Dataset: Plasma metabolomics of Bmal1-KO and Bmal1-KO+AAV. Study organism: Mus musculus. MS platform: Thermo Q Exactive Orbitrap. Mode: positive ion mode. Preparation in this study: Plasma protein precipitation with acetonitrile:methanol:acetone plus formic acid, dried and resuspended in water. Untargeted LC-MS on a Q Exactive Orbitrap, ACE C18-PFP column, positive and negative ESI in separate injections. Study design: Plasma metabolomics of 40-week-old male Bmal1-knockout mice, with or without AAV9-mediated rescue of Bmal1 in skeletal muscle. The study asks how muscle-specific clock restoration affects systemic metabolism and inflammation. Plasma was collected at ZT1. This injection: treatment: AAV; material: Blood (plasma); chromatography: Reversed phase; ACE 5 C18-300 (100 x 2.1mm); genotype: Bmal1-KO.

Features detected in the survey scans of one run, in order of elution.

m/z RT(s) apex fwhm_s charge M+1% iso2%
74.024 78 8.8e5 2 - - -
219.133 78 5.1e5 3 - - -
177.024 78 5.0e5 14 - - -
159.013 78 4.4e5 12 - - -
206.031 78 2.0e5 6 - - -
98.984 78 2.0e5 14 - - -
174.991 78 8.5e5 14 - - -
242.149 78 1.8e5 2 - - -
162.013 78 1.6e5 3 - - -
142.086 78 1.5e5 6 - - -
226.988 78 1.5e5 6 - - -
83.022 78 2.7e5 16 - - -
141.030 78 2.3e5 6 - - -
219.017 78 7.1e5 6 - - -
185.984 78 4.0e5 12 - - -
265.022 78 2.7e5 7 - - -
234.989 78 2.6e5 6 - - -
180.086 78 1.7e5 7 - - -
147.039 78 1.7e5 6 - - -
225.034 78 1.4e5 6 - - -
237.027 78 5.0e5 6 - - -
198.097 78 3.9e5 9 - - -
205.987 78 3.2e5 5 - - -
130.127 78 2.6e5 2 - - -
122.537 78 1.3e5 4 - - -
193.001 79 3.1e5 13 - - -
203.040 79 2.5e5 6 - - -
139.531 79 2.3e5 6 - - -
295.059 79 2.2e5 6 - - -
110.975 79 1.9e5 11 - - -
201.007 79 5.2e5 6 1 7 -
146.996 79 3.7e5 7 - - -
128.986 79 3.2e5 12 - - -
113.964 79 3.0e5 60 - - -
165.007 79 2.7e5 9 - - -
186.039 79 1.3e5 4 - - -
111.029 79 4.1e5 6 - - -
130.526 80 4.8e5 7 - - -
187.985 80 2.3e5 6 - - -
99.512 80 1.2e5 4 - - -
90.055 80 9.2e5 4 - - -
110.012 80 5.3e5 6 - - -
175.045 80 2.6e5 6 - - -
171.016 80 1.9e5 3 - - -
268.051 80 1.8e5 3 - - -
92.013 80 1.4e5 6 - - -
231.987 80 1.2e5 6 - - -
173.128 80 1.1e6 2 1 9 -
221.050 80 4.9e5 6 - - -
119.519 80 3.5e5 6 - - -
226.037 80 2.8e5 3 1 17 -
315.018 80 2.4e5 5 - - -
174.049 80 1.2e5 2 - - -
211.034 81 2.0e5 3 - - -
157.990 81 1.2e5 7 - - -
171.076 81 4.0e5 3 - - -
219.061 81 2.6e5 7 - - -
156.076 81 2.2e5 3 - - -
305.146 81 1.7e5 3 - - -
318.094 81 1.5e5 3 - - -
143.081 81 2.8e5 2 - - -
120.065 81 1.6e5 7 - - -
148.060 81 2.0e5 3 - - -
302.120 81 2.0e5 3 - - -
125.027 81 1.6e5 2 - - -
275.007 82 2.3e5 8 - - -
273.107 82 2.3e5 3 - - -
190.992 82 1.2e5 8 - - -
169.010 82 2.1e5 9 - - -
239.161 82 1.3e5 11 - - -
242.149 82 5.8e5 3 1 11 -
115.029 82 3.7e5 13 - - -
212.102 82 6.7e5 3 1 10 -
103.521 82 6.7e5 15 - - -
140.082 82 2.9e5 2 - - -
157.017 83 1.4e5 2 - - -
187.107 83 5.1e5 4 1 9 -
116.998 83 2.7e5 2 - - -
101.024 83 2.4e5 8 - - -
95.016 83 1.0e6 2 - - -
188.128 83 3.0e5 5 - - -
258.144 84 3.1e5 4 1 12 -
227.079 84 1.9e5 3 - - -
81.070 85 2.5e5 74 - - -
211.105 85 1.7e5 3 - - -
134.045 85 1.0e6 4 1 5 -
244.111 85 4.4e5 3 - - -
176.055 85 2.8e5 4 - - -
198.037 85 2.5e5 3 - - -
177.039 85 2.3e5 3 - - -
179.013 85 2.3e5 15 - - -
126.091 85 1.5e5 3 - - -
161.044 85 1.3e5 17 - - -
170.012 85 2.2e5 15 - - -
227.042 85 2.1e5 3 - - -
152.002 85 1.5e5 15 - - -
211.068 86 8.1e5 3 1 7 -
131.016 86 2.3e5 5 - - -
151.018 86 1.9e5 10 - - -
188.023 86 1.8e5 14 - - -
174.112 86 1.5e5 4 - - -
133.561 86 5.0e5 3 - - -
144.048 86 3.7e5 4 - - -
172.060 86 3.4e5 3 - - -
157.083 87 1.6e5 10 - - -
289.102 87 1.4e5 4 - - -
155.081 87 1.2e5 4 - - -
134.057 87 1.4e5 3 - - -
244.128 87 5.3e5 4 1 13 -
139.050 87 1.2e5 3 - - -
185.055 88 8.1e5 3 1 8 -
127.050 88 4.6e5 4 - - -
225.048 88 1.8e5 3 - - -
148.060 88 1.7e5 3 - - -
188.102 88 1.4e5 3 - - -
129.127 89 2.5e5 308 - - -
152.037 89 1.5e5 2 - - -
129.054 89 1.5e5 6 - - -
160.026 89 4.1e5 3 - - -
117.055 89 3.4e5 67 - - -
190.082 89 2.4e5 2 - - -
218.113 90 4.7e5 3 1 9 -
171.039 90 4.2e5 3 - - -
312.116 90 1.3e5 1 - - -
212.102 90 1.2e5 3 - - -
99.055 90 1.2e5 4 - - -
144.529 90 3.2e5 3 - - -
175.143 90 1.8e5 20 - - -
143.509 90 1.6e5 2 - - -
141.127 90 1.4e5 67 - - -
135.523 90 1.2e5 3 - - -
258.144 90 3.6e5 4 - - -
383.059 90 2.3e5 2 - - -
213.086 90 2.2e5 3 - - -
193.021 90 1.5e5 3 - - -
157.096 90 2.5e5 4 - - -
187.144 90 3.4e5 4 - - -
90.037 90 1.3e5 3 - - -
74.061 90 1.2e5 4 - - -
87.027 91 1.5e5 3 - - -
74.024 91 3.2e5 3 - - -
134.031 91 2.6e5 3 - - -
194.022 91 2.0e5 3 - - -
320.090 91 1.4e5 3 - - -
84.081 91 9.0e5 75 - - -
441.122 91 2.8e5 2 1 15 -
83.086 91 1.6e5 87 - - -
105.052 91 1.6e5 3 - - -
166.053 91 2.2e5 3 - - -
121.101 91 1.4e5 68 - - -
247.092 91 8.6e5 3 - - -
79.018 91 8.5e5 9 - - -
135.044 91 6.6e5 3 1 18 -
145.122 91 2.8e5 97 - - -
167.106 91 1.6e5 67 - - -
188.013 91 1.4e5 2 - - -
252.077 91 1.4e5 2 - - -
165.091 91 1.3e5 67 - - -
256.128 92 3.4e5 3 - - -
285.048 92 3.6e5 2 - - -
70.013 92 1.9e5 8 - - -
369.100 92 2.0e5 3 - - -
187.107 92 1.3e5 3 - - -
324.121 92 3.0e5 3 1 19 -
157.122 92 2.3e5 80 - - -
139.039 92 2.0e5 86 - - -
174.052 92 1.6e5 3 - - -
178.090 92 1.6e5 4 - - -
123.080 92 1.4e5 87 - - -
199.068 93 7.7e5 2 1 8 -
215.042 93 1.9e5 2 - - -
276.154 93 1.8e5 4 - - -
144.957 93 1.8e5 62 - - -
147.029 93 1.6e5 3 - - -
182.097 93 1.6e5 3 - - -
131.106 93 1.4e5 68 - - -
213.027 93 8.7e5 4 1 7 -
129.066 93 6.9e5 5 1 6 -
242.113 93 2.3e5 6 - - -
219.079 94 3.4e5 3 - - -
203.102 94 2.8e5 5 - - -
274.139 94 1.4e5 5 - - -
152.028 94 1.2e5 4 - - -
130.050 95 5.6e5 4 - - -
176.055 95 3.0e5 4 - - -
134.081 95 2.3e5 3 - - -
125.023 95 2.2e5 4 - - -
88.076 95 1.8e5 67 - - -
209.055 95 1.0e6 3 1 11 -
155.045 95 4.2e5 3 - - -
171.534 96 2.7e5 3 - - -
187.031 96 1.6e5 4 - - -
256.081 96 1.3e5 3 - - -
179.045 96 2.9e5 3 - - -
136.062 96 2.6e5 3 - - -
131.081 96 3.8e5 4 - - -
283.032 96 1.6e5 4 - - -
355.124 96 1.5e5 6 - - -
153.063 97 3.6e5 4 - - -
212.102 98 1.8e5 4 - - -
